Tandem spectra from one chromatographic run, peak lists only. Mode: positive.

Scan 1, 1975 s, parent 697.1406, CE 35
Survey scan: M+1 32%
VERY STRONG:
345.028
MEDIUM:
260.063; 330.081; 353.006
WEAK:
271.126; 273.165; 299.027; 329.180; 334.986

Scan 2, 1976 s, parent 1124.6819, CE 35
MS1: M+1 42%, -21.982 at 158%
VERY STRONG:
1065.727; 1066.612
STRONG:
1106.617
MEDIUM:
864.514; 994.534; 995.562; 1038.595; 1067.627; 1105.566
WEAK:
863.509; 882.478; 898.573; 899.582; 949.627; 1037.617; 1061.648; 1062.770; 1078.574; 1095.591; 1096.600; 1107.753

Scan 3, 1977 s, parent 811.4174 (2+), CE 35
VERY STRONG:
679.906; 736.943
STRONG:
666.123; 680.527; 722.679; 736.224; 1164.431; 1165.431
MEDIUM:
666.920; 681.559; 723.396; 727.825; 728.650; 788.101; 788.921; 793.115; 793.854; 994.346; 1065.326; 1066.424; 1166.519; 1221.508; 1222.559; 1223.498
WEAK:
308.054; 421.183; 439.126; 609.136; 671.378; 713.793; 737.851; 780.285; 995.484; 1067.464; 1137.539; 1359.654

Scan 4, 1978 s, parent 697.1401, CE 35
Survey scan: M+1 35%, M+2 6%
VERY STRONG:
345.075
STRONG:
330.103
MEDIUM:
260.156; 353.085
WEAK:
243.225; 271.027; 273.165; 299.116; 317.142; 335.047; 598.379

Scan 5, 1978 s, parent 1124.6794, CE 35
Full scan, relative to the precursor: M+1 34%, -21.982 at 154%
VERY STRONG:
1066.586
STRONG:
1065.580; 1106.569
MEDIUM:
994.613; 995.561; 1038.544; 1067.619; 1105.686
WEAK:
863.422; 864.403; 881.559; 898.409; 899.533; 949.522; 1037.576; 1062.696; 1095.471; 1096.530; 1107.624

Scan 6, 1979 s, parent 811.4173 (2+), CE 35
VERY STRONG:
680.059; 736.611
STRONG:
680.973; 723.020; 737.366; 1164.470; 1165.486
MEDIUM:
308.166; 665.892; 666.544; 722.330; 727.599; 787.792; 788.525; 793.129; 793.976; 1065.339; 1066.371; 1166.548; 1221.551; 1222.541
WEAK:
439.187; 440.127; 456.206; 626.429; 667.578; 671.079; 728.554; 781.176; 994.390; 995.508; 1038.439; 1067.398; 1137.424; 1223.572; 1359.407

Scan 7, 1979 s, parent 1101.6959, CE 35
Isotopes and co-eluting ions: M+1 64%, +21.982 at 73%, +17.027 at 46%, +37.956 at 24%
VERY STRONG:
665.181
STRONG:
485.284; 647.319; 1043.302; 1083.492
MEDIUM:
339.020; 391.198; 486.201; 504.100; 514.330; 607.173; 632.349; 892.346
WEAK:
357.123; 367.157; 372.188; 535.602; 536.249; 598.299; 619.294; 637.287; 712.430; 745.230; 834.446; 859.303; 873.501; 874.471; 891.202; 970.480; 988.478; 1073.512

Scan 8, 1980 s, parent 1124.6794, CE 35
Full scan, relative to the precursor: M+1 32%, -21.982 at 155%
VERY STRONG:
1065.535; 1066.559
STRONG:
1105.583; 1106.580
MEDIUM:
994.522; 995.543; 1037.587; 1038.607; 1067.644
WEAK:
767.481; 768.579; 863.359; 864.524; 882.449; 898.395; 899.530; 948.671; 949.550; 966.568; 967.621; 1021.579; 1061.690; 1062.574; 1095.520; 1096.511; 1107.657

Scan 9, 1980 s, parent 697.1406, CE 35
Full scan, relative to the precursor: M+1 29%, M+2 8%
VERY STRONG:
345.002
MEDIUM:
260.133; 330.036; 353.089
WEAK:
273.260; 299.045; 335.046; 598.498

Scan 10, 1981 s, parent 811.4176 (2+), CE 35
VERY STRONG:
736.591
STRONG:
666.100; 679.755; 680.449; 723.040; 737.395; 1164.449; 1165.469
MEDIUM:
308.120; 666.926; 722.342; 727.733; 787.784; 788.454; 793.242; 1065.321; 1066.397; 1221.531; 1222.521
WEAK:
421.214; 439.264; 657.564; 671.243; 681.333; 728.555; 780.403; 789.354; 792.599; 794.097; 994.325; 995.366; 1067.476; 1137.525; 1166.544; 1223.523; 1359.565

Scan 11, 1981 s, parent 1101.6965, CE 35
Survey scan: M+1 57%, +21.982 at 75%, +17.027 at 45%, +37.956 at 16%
VERY STRONG:
665.216
STRONG:
485.245; 647.155; 1043.313; 1083.579
MEDIUM:
339.260; 486.183; 504.196; 607.264; 891.341; 892.269; 988.470
WEAK:
357.279; 372.215; 391.278; 514.189; 536.193; 579.221; 598.435; 619.307; 632.349; 637.192; 712.886; 745.337; 746.302; 833.312; 834.217; 859.387; 873.424; 874.397; 970.426

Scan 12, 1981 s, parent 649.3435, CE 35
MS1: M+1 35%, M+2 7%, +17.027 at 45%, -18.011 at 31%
VERY STRONG:
193.120; 325.307; 336.336; 604.115; 612.991; 623.177; 631.057
STRONG:
300.256

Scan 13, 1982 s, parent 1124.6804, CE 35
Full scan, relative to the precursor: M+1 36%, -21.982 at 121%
VERY STRONG:
1065.616; 1066.565
STRONG:
1105.599; 1106.603
MEDIUM:
864.469; 994.559; 995.611; 1038.588; 1067.518
WEAK:
768.464; 863.500; 881.497; 882.444; 898.571; 899.498; 948.553; 949.562; 967.605; 1037.645; 1061.670; 1062.631; 1078.580; 1095.580; 1096.606; 1107.642

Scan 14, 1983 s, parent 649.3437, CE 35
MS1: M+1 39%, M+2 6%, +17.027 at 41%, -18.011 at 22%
VERY STRONG:
344.930; 421.448; 573.080; 605.684
STRONG:
447.992; 468.873; 487.069; 506.937; 525.220; 557.299

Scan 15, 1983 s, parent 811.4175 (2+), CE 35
VERY STRONG:
680.067; 736.606
STRONG:
666.484; 737.435; 788.135; 1164.511
MEDIUM:
538.301; 665.764; 671.556; 680.959; 722.319; 723.042; 727.690; 788.868; 793.088; 793.899; 994.466; 1065.467; 1066.428; 1165.520; 1166.498; 1221.521; 1222.499
WEAK:
308.296; 421.375; 439.183; 456.285; 657.062; 682.026; 728.383; 780.318; 995.507; 1067.376; 1136.539; 1223.564; 1358.568

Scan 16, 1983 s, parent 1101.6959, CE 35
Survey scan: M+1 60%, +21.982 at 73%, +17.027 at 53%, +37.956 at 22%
VERY STRONG:
665.213
STRONG:
647.219; 1043.397; 1083.525
MEDIUM:
339.148; 485.231; 486.136; 504.290; 536.250; 607.206; 891.352; 892.377
WEAK:
311.376; 357.170; 372.298; 391.264; 456.114; 476.227; 514.221; 535.490; 598.354; 632.202; 637.246; 712.453; 745.155; 833.599; 834.254; 857.395; 859.357; 873.511; 874.292; 875.245; 970.409; 988.340

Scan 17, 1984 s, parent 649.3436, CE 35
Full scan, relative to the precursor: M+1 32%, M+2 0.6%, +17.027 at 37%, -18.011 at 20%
VERY STRONG:
347.349; 608.570; 632.184
STRONG:
222.270; 235.099; 321.295; 359.248; 466.991; 604.021; 617.177; 631.432

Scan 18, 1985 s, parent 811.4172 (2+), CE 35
VERY STRONG:
680.081; 736.245; 736.968
STRONG:
665.805; 666.474; 722.642; 788.138; 1164.475; 1165.469
MEDIUM:
671.768; 681.023; 723.387; 727.594; 728.407; 788.894; 793.517; 994.305; 995.401; 1065.383; 1066.377; 1067.380; 1166.473; 1221.539; 1222.506; 1223.596
WEAK:
308.128; 421.259; 439.274; 456.131; 538.077; 657.347; 682.106; 780.264; 792.760; 794.470; 1359.551

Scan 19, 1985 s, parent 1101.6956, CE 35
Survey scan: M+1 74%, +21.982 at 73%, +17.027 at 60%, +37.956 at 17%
VERY STRONG:
665.238
STRONG:
485.306; 647.358; 1043.423; 1083.589
MEDIUM:
339.183; 486.275; 504.290; 607.283; 632.271; 891.309; 892.444; 970.365
WEAK:
311.260; 357.325; 372.182; 391.399; 456.363; 514.205; 536.228; 598.290; 619.360; 637.215; 646.712; 712.420; 745.180; 778.409; 833.645; 834.489; 859.419; 873.520; 874.431; 875.201; 988.527; 1055.407; 1073.527

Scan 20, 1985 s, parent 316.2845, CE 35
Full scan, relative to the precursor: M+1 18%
VERY STRONG:
280.263; 298.307
MEDIUM:
262.280
WEAK:
109.104; 137.118; 221.227; 239.181; 245.307; 250.254; 251.294; 263.215; 268.264

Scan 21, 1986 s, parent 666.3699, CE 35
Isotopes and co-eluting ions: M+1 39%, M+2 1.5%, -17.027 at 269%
VERY STRONG:
630.702; 631.346; 648.264
STRONG:
325.145; 331.040; 340.261; 345.042; 469.274; 616.036; 638.607
MEDIUM:
200.101; 233.293; 307.186; 323.060; 329.281; 339.123; 344.277; 346.222; 358.144; 433.107; 485.390; 486.128; 505.242; 515.329; 552.714; 573.042; 579.730; 580.719; 592.436; 605.861
WEAK:
214.107

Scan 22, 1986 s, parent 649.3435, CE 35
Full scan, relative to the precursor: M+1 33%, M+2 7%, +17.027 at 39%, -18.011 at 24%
VERY STRONG:
359.103; 389.163; 521.185; 534.219; 581.600; 617.257; 631.440
STRONG:
345.398; 351.336; 378.934; 399.176; 557.654; 599.385

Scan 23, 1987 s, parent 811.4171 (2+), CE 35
VERY STRONG:
680.090; 736.237; 736.974
STRONG:
666.081; 680.958; 722.598; 788.072; 1164.445; 1165.438
MEDIUM:
308.198; 667.108; 723.457; 727.684; 728.424; 788.978; 792.727; 793.460; 994.434; 1065.399; 1066.431; 1166.456; 1221.485; 1222.573
WEAK:
421.182; 439.169; 456.161; 538.213; 555.307; 609.263; 671.169; 737.947; 780.416; 995.479; 1067.490; 1223.536; 1359.527

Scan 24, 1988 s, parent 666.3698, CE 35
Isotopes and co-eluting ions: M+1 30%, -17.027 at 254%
VERY STRONG:
345.160; 648.298
STRONG:
231.251; 323.269; 339.266; 398.796; 451.458; 462.037; 468.903; 487.172; 504.382; 513.892; 559.570; 607.496; 608.493; 633.497; 647.395
MEDIUM:
205.164; 241.158; 252.151; 312.199; 322.652; 330.233; 338.254; 344.391; 378.060; 474.273; 497.107; 505.014; 566.154; 604.314; 617.859; 623.410; 628.926; 631.138; 635.071

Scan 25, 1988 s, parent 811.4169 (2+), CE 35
VERY STRONG:
679.732; 680.431; 736.325; 736.989
STRONG:
666.042; 722.616; 788.522; 793.505; 1164.428; 1165.480; 1221.484
MEDIUM:
308.269; 439.266; 667.044; 723.400; 727.628; 737.971; 787.765; 792.706; 994.359; 1065.317; 1066.454; 1166.504; 1222.462
WEAK:
364.213; 421.358; 538.322; 609.276; 611.602; 671.200; 672.001; 681.479; 728.406; 780.191; 995.324; 1223.542

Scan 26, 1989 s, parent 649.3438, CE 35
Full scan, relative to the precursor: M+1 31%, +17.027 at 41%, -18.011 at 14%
VERY STRONG:
239.039; 486.964; 537.263; 539.419; 576.247; 576.880; 602.617; 614.257; 631.381
STRONG:
229.209; 286.147; 423.656; 590.406; 591.381; 605.075

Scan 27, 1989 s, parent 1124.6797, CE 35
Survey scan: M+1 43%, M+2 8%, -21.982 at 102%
VERY STRONG:
1066.538
STRONG:
1065.577; 1106.603
MEDIUM:
995.535; 1038.561; 1067.524; 1105.662
WEAK:
863.404; 864.322; 898.532; 899.548; 948.791; 949.676; 994.508; 1037.684; 1062.410; 1095.622; 1096.594; 1107.694

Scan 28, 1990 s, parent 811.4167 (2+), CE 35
VERY STRONG:
680.046; 736.585
STRONG:
666.134; 680.909; 722.599; 737.457; 1164.463
MEDIUM:
666.977; 727.951; 787.750; 788.478; 793.113; 994.420; 1065.393; 1066.483; 1165.492; 1166.499; 1221.424; 1222.476
WEAK:
308.188; 439.297; 456.174; 533.148; 538.183; 611.641; 671.574; 723.575; 780.439; 789.392; 793.879; 794.619; 995.505; 1037.472; 1067.512; 1137.562; 1223.514

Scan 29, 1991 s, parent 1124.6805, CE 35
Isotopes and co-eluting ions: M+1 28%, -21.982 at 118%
VERY STRONG:
1065.569; 1066.546
STRONG:
1105.584; 1106.603
MEDIUM:
994.575; 995.509; 1037.569; 1038.524; 1067.502
WEAK:
767.391; 768.456; 863.396; 864.430; 882.534; 898.477; 899.547; 912.522; 948.641; 949.577; 966.598; 967.494; 1061.639; 1062.740; 1095.552; 1096.666; 1107.698

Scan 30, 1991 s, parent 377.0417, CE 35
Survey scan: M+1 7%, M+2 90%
VERY STRONG:
308.002; 309.080

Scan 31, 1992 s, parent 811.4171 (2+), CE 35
VERY STRONG:
680.029; 736.593
STRONG:
666.040; 722.579; 1164.510; 1165.510
MEDIUM:
680.926; 727.655; 728.469; 737.418; 788.038; 793.610; 1065.412; 1066.498; 1221.498; 1222.556
WEAK:
308.137; 421.265; 439.150; 456.312; 533.541; 666.955; 671.162; 681.557; 713.626; 723.372; 780.429; 789.001; 792.795; 794.480; 994.307; 995.317; 1067.446; 1137.575; 1166.568; 1223.452

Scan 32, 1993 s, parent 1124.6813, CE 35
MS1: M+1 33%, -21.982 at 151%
VERY STRONG:
1065.504; 1066.530
STRONG:
1106.553
MEDIUM:
994.581; 995.519; 1038.625; 1067.527; 1105.547
WEAK:
863.304; 864.370; 898.466; 899.560; 912.502; 948.545; 949.595; 993.978; 1037.576; 1061.553; 1062.578; 1095.561; 1096.473; 1107.560

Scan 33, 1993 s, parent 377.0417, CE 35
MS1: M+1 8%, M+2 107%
VERY STRONG:
307.994; 309.031

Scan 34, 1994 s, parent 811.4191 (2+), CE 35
VERY STRONG:
680.050; 736.515
STRONG:
666.507; 737.388; 788.049; 1164.478
MEDIUM:
308.215; 665.712; 680.960; 722.302; 723.081; 727.689; 788.982; 792.856; 793.680; 994.419; 1065.550; 1066.458; 1165.464; 1166.500; 1221.511; 1222.474
WEAK:
421.250; 456.308; 538.291; 657.987; 667.470; 728.638; 780.349; 995.407; 996.345; 1067.460; 1163.851; 1182.579; 1223.536; 1358.628

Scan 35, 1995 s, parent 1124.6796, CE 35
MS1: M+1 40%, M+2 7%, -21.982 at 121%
VERY STRONG:
1065.575; 1066.565
STRONG:
1105.623; 1106.612
MEDIUM:
863.495; 994.512; 995.555; 1037.551; 1038.559; 1067.538
WEAK:
864.546; 881.298; 898.506; 899.577; 911.436; 948.635; 949.566; 966.672; 967.590; 1061.680; 1062.683; 1078.557; 1095.594; 1096.615; 1107.625

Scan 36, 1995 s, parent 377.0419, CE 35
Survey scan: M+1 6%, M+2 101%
VERY STRONG:
307.992; 308.949

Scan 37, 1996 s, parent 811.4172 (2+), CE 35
VERY STRONG:
680.011; 736.563
STRONG:
666.132; 737.484; 788.120; 1164.476; 1165.498
MEDIUM:
680.914; 722.335; 723.034; 728.142; 792.850; 793.544; 994.451; 1065.432; 1066.407; 1166.498; 1221.509; 1222.486
WEAK:
308.277; 421.223; 439.322; 456.281; 533.484; 538.179; 555.239; 667.047; 671.131; 671.963; 727.355; 788.916; 794.284; 995.419; 1067.483; 1147.395; 1223.540

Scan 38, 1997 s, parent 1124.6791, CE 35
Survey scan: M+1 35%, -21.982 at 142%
VERY STRONG:
1065.603; 1066.573
STRONG:
1106.608
MEDIUM:
994.607; 995.512; 1038.526; 1067.604; 1105.605
WEAK:
863.659; 864.490; 898.471; 899.533; 948.536; 949.590; 967.536; 1037.508; 1062.669; 1095.544; 1096.638; 1107.659

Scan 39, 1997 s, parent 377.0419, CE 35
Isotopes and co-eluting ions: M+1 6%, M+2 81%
VERY STRONG:
307.938; 308.955

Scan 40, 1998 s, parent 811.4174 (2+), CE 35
VERY STRONG:
736.585
STRONG:
666.143; 679.733; 680.339; 722.586; 737.418; 788.188; 1164.481
MEDIUM:
680.941; 723.479; 727.942; 792.904; 793.770; 994.353; 1065.435; 1066.520; 1165.514; 1166.489; 1221.500; 1222.461
WEAK:
308.322; 421.257; 456.270; 533.430; 538.223; 626.370; 666.853; 671.378; 788.924; 995.419; 996.458; 1067.420; 1136.486; 1223.539; 1358.486; 1359.670

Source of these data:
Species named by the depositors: Spinacia oleracea
Acquired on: LTQ-FT (Thermo Fisher Scientific)
Sample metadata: treatment: no film; organism: Spinacia oleracea; tissue: leaf
Accession: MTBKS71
